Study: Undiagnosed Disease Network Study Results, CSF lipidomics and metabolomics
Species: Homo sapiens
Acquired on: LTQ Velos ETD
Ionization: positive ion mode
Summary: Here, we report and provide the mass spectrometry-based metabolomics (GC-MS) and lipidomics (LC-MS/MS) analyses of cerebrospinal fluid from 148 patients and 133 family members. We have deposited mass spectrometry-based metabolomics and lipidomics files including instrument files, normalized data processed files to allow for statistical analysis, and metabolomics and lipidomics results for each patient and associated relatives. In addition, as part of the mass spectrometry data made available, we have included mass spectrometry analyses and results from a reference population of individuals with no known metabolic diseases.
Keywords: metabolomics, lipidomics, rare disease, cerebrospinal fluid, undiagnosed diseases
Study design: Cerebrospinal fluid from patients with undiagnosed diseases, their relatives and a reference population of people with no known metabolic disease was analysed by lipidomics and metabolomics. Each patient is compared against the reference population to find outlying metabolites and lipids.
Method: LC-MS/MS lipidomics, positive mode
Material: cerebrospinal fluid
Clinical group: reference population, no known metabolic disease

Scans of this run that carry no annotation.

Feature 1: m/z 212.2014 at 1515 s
58.074;100 100.129;1000 122.117;60 123.157;151 124.063;81
127.140;61 140.180;37 152.152;540 153.132;375 156.097;36
166.051;46 169.204;130 170.207;213 194.228;264

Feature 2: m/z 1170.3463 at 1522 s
519.509;321 690.776;291 786.748;1000 802.914;340 806.948;287
853.377;470 887.054;374 1021.839;535 1066.807;385 1073.047;505
1089.865;650 1111.147;470 1153.346;541 1154.133;458

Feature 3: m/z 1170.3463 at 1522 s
519.287;1000 520.333;335 570.672;337 830.667;159 909.737;247
1001.617;215 1020.524;139 1027.814;237 1048.064;140 1071.121;365
1110.033;151 1119.767;159 1151.909;336 1153.024;376

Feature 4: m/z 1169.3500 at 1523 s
519.225;414 529.371;448 903.543;290 946.083;505 999.373;257
1020.011;304 1054.377;379 1057.887;312 1109.106;504 1116.132;327
1133.936;440 1150.252;521 1151.379;1000 1152.508;627

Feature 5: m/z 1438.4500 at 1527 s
1102.061;351 1102.937;643 1190.191;512 1210.166;434 1219.868;440
1253.138;1000 1288.031;547 1288.633;313 1302.586;307 1327.961;387
1348.317;605 1385.119;388 1391.069;940 1420.308;739

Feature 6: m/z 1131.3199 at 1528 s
281.054;182 341.010;195 355.061;750 356.068;614 357.025;406
358.195;207 429.086;1000 430.118;575 431.107;830 432.137;250
503.078;187 505.120;314 1113.676;229 1114.401;360

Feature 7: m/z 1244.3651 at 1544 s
579.197;308 811.603;408 877.953;618 988.204;471 1011.568;458
1114.072;193 1125.964;223 1184.826;318 1202.464;205 1209.896;497
1213.728;232 1217.496;1000 1227.061;855 1227.814;342

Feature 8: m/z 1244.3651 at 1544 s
611.548;185 683.402;199 798.602;404 907.040;175 1062.599;274
1095.204;329 1103.992;165 1116.200;532 1204.227;337 1208.297;187
1209.809;292 1211.190;297 1226.236;1000 1227.136;311

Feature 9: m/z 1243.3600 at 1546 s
988.054;130 1111.965;154 1168.324;182 1183.692;140 1195.335;313
1205.156;271 1207.234;344 1208.122;122 1209.875;268 1212.871;235
1224.202;217 1225.135;1000 1226.095;790 1231.831;228

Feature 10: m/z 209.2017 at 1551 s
68.996;63 83.113;48 100.106;280 124.139;265 149.030;455
152.170;692 166.181;133 167.119;414 182.231;1000 191.135;710
192.188;598

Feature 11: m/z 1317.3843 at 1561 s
1002.770;490 1061.693;296 1099.867;825 1123.682;542 1153.753;643
1159.853;250 1168.015;572 1205.751;511 1258.852;104 1275.290;409
1280.090;167 1300.226;532 1301.151;1000

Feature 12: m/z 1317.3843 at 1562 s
901.376;586 1000.595;369 1017.616;707 1018.756;970 1216.597;663
1239.131;345 1256.350;946 1257.170;499 1263.208;457 1267.195;411
1270.197;435 1298.599;473 1299.295;1000 1308.781;789

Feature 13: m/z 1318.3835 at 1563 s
425.933;225 504.272;386 597.222;348 673.531;303 762.711;253
917.584;420 991.064;228 1038.146;237 1189.046;234 1262.263;487
1284.302;1000 1299.136;531 1302.195;626 1303.004;629

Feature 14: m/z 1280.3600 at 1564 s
281.125;605 283.140;309 355.071;838 356.080;825 357.151;627
429.091;923 430.146;796 431.134;1000 432.193;411 503.207;448
504.123;521 505.105;666 1262.364;319 1263.391;433

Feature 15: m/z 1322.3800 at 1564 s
865.861;471 890.867;222 993.693;260 1020.621;291 1061.425;239
1065.576;251 1070.236;208 1093.527;287 1206.152;308 1237.890;294
1261.764;593 1304.074;1000 1304.833;806 1306.199;206

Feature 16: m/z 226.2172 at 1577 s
86.097;760 100.130;1000 122.149;35 141.156;402 150.124;220
152.133;31 166.167;711 167.176;569 168.184;189 169.191;73
184.200;82 209.178;130

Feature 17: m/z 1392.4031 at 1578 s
847.584;306 1057.882;366 1175.571;547 1287.010;328 1319.239;185
1329.641;147 1331.359;123 1334.304;564 1340.740;238 1341.986;499
1344.057;133 1374.711;572 1375.958;1000

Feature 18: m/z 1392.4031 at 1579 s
1276.388;207 1281.174;165 1291.889;217 1319.645;526 1327.029;705
1332.579;200 1352.496;268 1358.600;1000 1374.129;457

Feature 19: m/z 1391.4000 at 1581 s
478.391;59 1123.028;129 1166.168;59 1249.802;82 1291.666;158
1305.990;113 1326.130;204 1328.874;116 1331.303;130 1371.134;56
1373.186;290 1373.919;107 1388.594;65 1391.392;1000

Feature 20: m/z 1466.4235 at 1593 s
457.315;1000 599.301;428 614.724;596 953.237;512 1087.337;612
1098.239;434 1147.513;343 1332.387;575 1402.852;649 1407.373;617
1410.991;508 1412.972;750 1429.858;439 1436.330;851

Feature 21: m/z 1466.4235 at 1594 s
588.838;364 839.917;382 954.793;424 1032.365;329 1290.740;440
1368.046;371 1375.151;516 1399.030;1000 1406.599;702 1408.394;762
1427.951;817 1429.979;400 1447.510;405 1448.296;794

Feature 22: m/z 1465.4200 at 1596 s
762.468;506 923.763;363 1135.989;152 1180.954;113 1253.208;439
1303.155;364 1316.407;449 1393.123;437 1401.560;306 1405.709;579
1406.522;203 1430.129;134 1448.264;1000

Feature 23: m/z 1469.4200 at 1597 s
1122.143;153 1188.888;499 1253.074;291 1415.377;252 1439.479;238
1450.262;1000 1451.314;493 1452.240;684

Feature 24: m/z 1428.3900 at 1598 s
341.028;301 342.002;190 355.086;951 356.009;476 357.106;427
429.084;1000 430.034;789 431.050;737 432.079;232 503.195;328
504.139;476 505.120;609 1409.334;162 1410.147;170

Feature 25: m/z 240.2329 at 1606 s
100.089;1000 141.162;289 142.151;58 155.191;96 164.174;279
180.091;455 181.154;824 182.143;142 183.218;82 194.176;40
198.145;113 222.238;129 223.232;202

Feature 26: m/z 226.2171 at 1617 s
86.097;681 100.100;886 123.084;142 140.086;57 141.107;383
150.062;237 154.070;57 166.112;1000 167.174;675 168.180;281
169.218;65 184.232;71 208.140;207 209.228;100

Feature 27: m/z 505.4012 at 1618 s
253.067;101 269.133;41 375.165;38 417.302;40 421.083;46
445.217;112 446.285;61 447.280;132 461.465;35 463.506;36
487.373;260 488.464;190 497.165;357 505.400;1000

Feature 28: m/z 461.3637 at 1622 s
83.081;76 85.110;364 99.084;376 113.116;58 141.142;739
149.043;75 155.118;580 289.115;1000 303.151;749 307.170;360
321.227;204 401.165;41 443.333;88 461.366;259

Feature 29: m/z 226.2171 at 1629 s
72.095;98 100.137;1000 123.166;180 127.169;31 136.068;33
150.111;226 155.020;110 166.094;926 167.181;648 169.211;69
208.221;167 209.166;101

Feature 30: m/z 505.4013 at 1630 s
252.871;273 267.050;137 329.238;136 355.036;89 391.417;85
406.351;94 445.233;352 447.230;458 461.323;124 462.292;117
469.385;132 487.334;888 488.226;1000 496.887;934

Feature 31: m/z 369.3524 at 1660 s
135.138;577 147.134;497 149.143;341 161.157;677 175.192;386
189.161;534 203.203;520 215.188;338 233.235;685 243.222;1000
257.253;568 259.246;564 273.269;447 287.272;633

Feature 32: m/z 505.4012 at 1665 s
253.137;146 355.368;64 417.165;93 421.074;60 445.169;212
446.169;70 447.243;173 460.772;66 469.220;89 470.033;86
486.912;123 487.540;277 488.352;204 497.107;1000

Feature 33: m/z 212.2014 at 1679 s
58.088;18 85.069;10 100.129;300 108.099;24 127.152;20
140.171;32 141.100;291 152.184;140 154.104;52 155.183;46
170.215;38 194.215;48 195.160;54 212.198;1000

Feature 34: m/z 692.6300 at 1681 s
309.343;94 369.358;377 370.410;986 371.400;502 465.278;64
562.341;58 605.437;59 619.835;59 632.700;95 634.042;88
635.076;62 657.509;118 674.545;365 675.521;1000

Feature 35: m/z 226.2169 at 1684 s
100.103;1000 123.114;251 126.140;45 141.169;488 150.134;258
155.156;62 164.186;32 166.121;879 167.184;770 168.191;318
169.176;70 184.188;131 208.220;184 209.260;153

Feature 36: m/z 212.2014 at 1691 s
58.040;112 108.121;164 123.160;337 141.136;1000 142.137;71
150.188;49 152.134;741 166.210;79 168.196;46 169.217;81
170.190;233 179.114;61 194.154;380 195.234;286

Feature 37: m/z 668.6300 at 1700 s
369.376;412 370.410;1000 371.350;644 610.148;49 650.760;109
651.726;102 659.827;70 660.659;39

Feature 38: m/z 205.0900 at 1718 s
109.086;164 121.155;77 135.177;96 145.179;86 146.981;87
149.039;1000 159.139;83 163.077;193 163.925;123 177.189;116
187.209;185 187.953;45

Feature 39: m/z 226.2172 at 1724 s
86.078;744 100.106;961 123.155;126 140.135;54 141.102;572
150.091;223 155.199;44 166.086;1000 167.145;869 168.171;215
180.133;52 184.217;126 208.249;196 209.173;184

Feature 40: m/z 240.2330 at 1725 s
86.084;175 100.089;1000 123.136;90 141.117;279 142.060;89
155.124;81 164.149;251 180.095;449 181.174;996 183.194;55
194.189;55 198.144;58 222.220;160 223.232;180

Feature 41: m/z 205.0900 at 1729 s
135.122;93 143.153;33 145.165;86 147.189;41 149.032;1000
164.104;159 177.157;55 188.017;122

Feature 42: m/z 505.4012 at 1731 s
269.283;77 312.074;70 419.983;143 420.938;72 424.096;133
429.026;146 431.217;86 445.178;337 447.104;521 448.051;101
469.411;74 487.379;503 488.387;284 496.990;1000

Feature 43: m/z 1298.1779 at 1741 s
152.070;774 324.141;983 391.814;811 457.335;1000 517.421;780
539.620;901 573.953;812 716.120;769 779.109;797 1011.662;827
1083.709;799 1107.445;813 1167.804;805 1270.100;867

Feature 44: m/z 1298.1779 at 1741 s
673.704;157 674.643;156 1145.774;91 1214.368;80 1223.637;85
1236.071;97 1250.132;97 1252.118;99 1255.772;180 1280.143;1000
1281.235;537 1283.016;243 1289.085;122 1290.384;108

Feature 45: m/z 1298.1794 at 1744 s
673.684;303 795.544;88 824.025;117 1147.886;205 1148.884;114
1212.941;146 1239.875;86 1254.740;88 1260.072;89 1262.973;93
1279.222;1000 1280.121;96 1281.094;195 1282.167;267

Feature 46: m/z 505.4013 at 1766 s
305.187;112 313.296;106 363.051;102 375.393;105 419.971;119
420.829;192 445.217;313 447.222;388 448.413;106 463.812;127
469.295;234 487.344;1000 488.449;300 496.890;870

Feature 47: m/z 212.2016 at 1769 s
100.121;1000 108.138;75 123.125;226 126.168;79 136.116;115
141.137;742 150.130;70 152.129;661 153.148;368 154.143;260
169.168;69 170.216;150 194.179;251 195.152;198

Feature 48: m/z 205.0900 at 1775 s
111.038;39 121.151;83 135.171;55 145.141;85 147.063;135
149.104;1000 159.137;103 163.197;50 164.035;268

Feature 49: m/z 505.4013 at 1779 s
253.142;109 354.999;137 421.101;137 441.961;101 445.296;446
446.544;212 447.240;430 461.191;181 463.344;104 469.367;186
470.349;148 487.447;643 488.330;542 496.950;1000

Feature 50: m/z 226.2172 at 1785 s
100.092;862 123.084;208 125.939;39 127.169;33 138.074;40
141.142;492 150.138;182 165.162;59 166.123;1000 167.176;778
169.135;48 184.170;135

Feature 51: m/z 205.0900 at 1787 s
121.150;65 145.091;159 147.126;88 149.070;1000 159.168;69
163.987;181 169.187;39 187.222;319 188.159;70

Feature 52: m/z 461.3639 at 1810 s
85.092;351 99.089;403 113.103;84 141.113;746 149.018;86
155.105;556 289.098;1000 303.162;768 307.157;356 321.179;258
401.184;96 403.124;96 443.356;81 461.370;338

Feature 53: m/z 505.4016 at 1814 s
355.065;46 379.332;36 405.266;35 417.200;53 420.143;45
421.148;60 445.215;175 446.229;49 447.307;155 462.014;37
487.547;260 488.370;141 497.102;371 505.401;1000

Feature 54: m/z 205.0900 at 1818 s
113.024;40 127.112;31 145.084;95 146.879;126 149.027;1000
158.997;37 161.193;131 163.051;153 163.976;379 177.205;142
187.201;532

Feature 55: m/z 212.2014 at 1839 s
72.072;781 108.116;96 123.094;239 127.160;122 141.122;1000
152.083;557 153.183;360 154.129;146 155.161;68 166.108;57
179.154;70 184.218;67 194.155;201 195.168;161

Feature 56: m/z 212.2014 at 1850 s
72.102;440 86.090;1000 108.148;50 112.142;59 123.082;124
127.102;94 136.114;47 141.101;476 142.132;41 152.165;407
165.974;57 169.169;57 194.200;132 195.185;70

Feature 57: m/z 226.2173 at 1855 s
100.111;602 127.163;56 150.196;103 165.163;46 166.115;1000
168.218;175 184.196;67 185.037;36 208.258;131 209.226;96

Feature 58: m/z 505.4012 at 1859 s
285.018;42 356.158;34 375.116;46 389.008;45 420.183;48
423.137;56 431.067;60 445.250;148 446.205;80 447.209;186
487.441;322 488.459;124 497.023;431 505.401;1000

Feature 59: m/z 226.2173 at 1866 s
71.982;57 126.116;32 140.163;40 141.181;297 150.194;135
154.056;34 165.155;55 166.114;1000 167.164;523 169.193;66
208.144;125 209.177;100

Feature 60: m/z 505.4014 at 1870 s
253.200;106 329.347;82 355.195;84 420.073;96 421.040;155
424.472;88 428.281;138 445.162;315 447.271;377 462.860;80
463.940;89 487.319;552 488.282;312 497.072;1000

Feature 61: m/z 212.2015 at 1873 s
58.069;78 100.108;1000 112.122;44 122.118;41 123.132;268
124.089;79 136.078;70 140.162;104 141.141;828 152.145;694
168.147;35 179.178;32 194.160;301 195.186;146

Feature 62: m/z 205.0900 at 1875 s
109.088;44 145.155;89 147.106;135 149.046;1000 161.205;80
161.968;34 163.114;147 164.032;273 177.227;102 187.204;239
188.121;114

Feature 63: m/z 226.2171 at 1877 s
72.071;62 86.107;576 100.118;665 123.143;110 127.165;31
140.176;39 141.133;289 150.192;145 166.070;1000 167.153;494
169.188;79 208.172;111 209.183;117

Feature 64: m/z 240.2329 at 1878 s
100.129;1000 124.098;48 136.150;53 140.169;41 141.162;317
168.211;68 169.203;62 179.097;60 180.095;442 181.157;904
194.170;49 198.197;63 222.146;162 223.234;186

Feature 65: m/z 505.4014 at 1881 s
335.111;127 355.172;160 387.262;176 421.019;207 423.081;141
431.452;131 445.187;629 446.060;235 447.115;539 448.286;152
463.422;121 487.342;737 488.241;386 497.056;1000

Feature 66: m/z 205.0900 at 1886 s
95.090;33 118.984;58 133.143;72 144.032;33 145.165;182
146.957;65 149.044;1000 159.188;31 163.146;33 164.025;198
177.202;90 188.076;39

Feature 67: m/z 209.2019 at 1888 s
124.103;355 139.137;488 149.082;635 151.137;72 152.152;709
167.107;313 182.151;1000 191.174;669 192.232;393

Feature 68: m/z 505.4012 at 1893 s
253.095;185 277.263;124 355.055;232 417.332;147 419.976;234
421.051;267 445.260;585 446.319;226 447.307;481 448.246;167
487.373;1000 488.341;663 496.859;974 497.531;314

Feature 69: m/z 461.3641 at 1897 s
83.079;70 85.094;368 99.068;393 141.116;803 149.075;81
155.121;580 289.061;1000 303.092;914 307.146;425 321.156;283
401.175;80 403.188;70 443.269;79 444.318;39

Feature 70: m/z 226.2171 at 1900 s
100.120;726 123.115;118 141.139;418 150.178;209 166.058;1000
167.163;517 168.184;148 169.201;42 180.187;41 208.180;108
209.238;87

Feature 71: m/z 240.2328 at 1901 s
100.128;1000 141.092;263 154.118;137 155.201;94 169.218;56
180.127;577 182.218;94 198.244;75 222.240;153 223.262;199

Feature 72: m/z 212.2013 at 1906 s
58.012;90 72.078;973 100.126;1000 108.083;139 127.144;110
140.135;118 141.138;894 152.138;608 153.197;430 154.179;307
155.166;119 170.216;79 194.162;259 195.237;118

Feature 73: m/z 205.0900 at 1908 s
123.159;35 135.163;70 145.084;134 147.062;47 149.094;1000
161.123;113 163.178;218 164.033;202 187.139;305 187.956;120

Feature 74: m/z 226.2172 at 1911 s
86.076;504 100.069;660 123.098;123 126.141;32 127.113;38
140.166;51 166.088;1000 168.163;197 169.165;41 184.079;69
184.985;34 208.144;145 209.184;82

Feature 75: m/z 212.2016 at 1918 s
72.095;1000 108.081;83 124.141;57 140.163;97 141.156;841
142.109;47 151.147;74 152.162;619 153.148;440 193.209;38
194.179;242 195.155;233

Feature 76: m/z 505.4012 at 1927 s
323.116;147 355.099;230 417.182;207 420.090;318 445.134;416
446.146;249 447.296;402 461.162;176 463.361;264 469.345;190
487.400;763 488.331;455 496.744;1000 497.421;485

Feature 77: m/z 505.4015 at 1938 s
253.020;117 309.118;83 329.269;81 405.193;82 421.141;167
431.283;129 445.246;360 446.254;120 447.191;418 469.228;115
486.900;168 487.564;291 488.392;336 497.088;1000

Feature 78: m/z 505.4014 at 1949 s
355.073;125 417.346;122 421.066;192 423.140;123 445.157;275
446.287;150 447.294;250 460.664;110 463.318;128 469.457;105
487.382;445 488.331;414 496.893;1000 497.555;236

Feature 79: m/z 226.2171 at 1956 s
72.074;75 86.117;534 141.145;354 150.183;157 166.115;1000
167.194;532 184.217;59 185.024;38 208.248;130

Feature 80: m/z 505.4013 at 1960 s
355.111;191 387.129;157 419.994;141 420.945;209 431.320;127
445.143;412 446.123;147 447.179;556 448.435;228 486.905;203
487.527;680 488.355;380 496.883;1000 497.537;229

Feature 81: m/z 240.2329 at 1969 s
100.116;170 123.090;28 141.145;52 154.108;28 155.204;23
164.110;55 168.071;16 169.146;15 180.109;138 181.165;178
198.121;14 222.128;20 223.172;45 240.230;1000

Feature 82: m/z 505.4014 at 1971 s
355.195;231 387.227;166 417.364;233 420.135;188 421.161;306
431.223;150 437.145;138 445.087;399 446.006;149 447.423;375
487.430;908 488.377;353 496.796;1000 497.443;517

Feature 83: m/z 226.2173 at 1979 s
86.109;642 100.102;680 122.132;36 126.096;37 141.106;333
165.172;34 166.057;1000 167.153;542 169.222;73 180.208;32
208.131;121 209.115;73

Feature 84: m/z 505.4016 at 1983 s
362.860;76 365.290;94 373.270;85 420.041;214 421.143;208
431.485;94 445.067;195 445.860;99 447.280;251 461.286;75
487.222;456 488.217;326 489.019;79 496.967;1000

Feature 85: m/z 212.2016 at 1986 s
58.034;66 72.083;821 100.102;1000 108.032;83 136.147;86
141.098;706 152.107;618 153.062;396 154.198;248 166.198;78
170.222;126 193.121;54 194.234;209 195.207;175

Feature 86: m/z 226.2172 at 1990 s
72.055;37 100.130;626 123.161;116 140.108;37 141.057;341
150.087;145 155.151;44 165.204;63 166.125;1000 167.153;472
168.170;137 169.165;49 208.173;163 209.186;109

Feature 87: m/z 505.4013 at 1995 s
355.113;94 363.058;96 419.862;247 421.033;255 424.103;94
431.245;106 445.306;308 446.267;110 447.196;362 461.346;113
463.235;87 487.530;478 488.410;216 496.993;1000

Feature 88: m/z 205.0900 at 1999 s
63.009;36 82.926;36 134.161;44 135.178;115 145.131;128
147.077;81 149.040;1000 154.945;34 161.201;80 163.030;52
164.020;239 177.150;67 187.222;345 188.081;40

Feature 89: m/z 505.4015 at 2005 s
273.712;128 354.954;153 356.067;182 362.848;124 417.320;160
419.964;128 420.968;305 445.137;391 446.166;377 447.240;272
487.332;655 488.351;413 496.899;1000 497.566;351

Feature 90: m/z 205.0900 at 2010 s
97.093;45 131.063;49 145.080;84 147.033;129 149.107;1000
159.126;48 161.095;63 162.089;115 162.991;41 163.974;129
172.851;31 177.002;64 182.096;51 187.211;214

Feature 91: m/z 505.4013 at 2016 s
373.294;131 417.337;115 419.870;132 421.009;127 429.255;100
437.254;124 445.123;329 446.277;148 447.090;291 447.983;103
469.416;145 487.339;561 488.366;499 497.041;1000
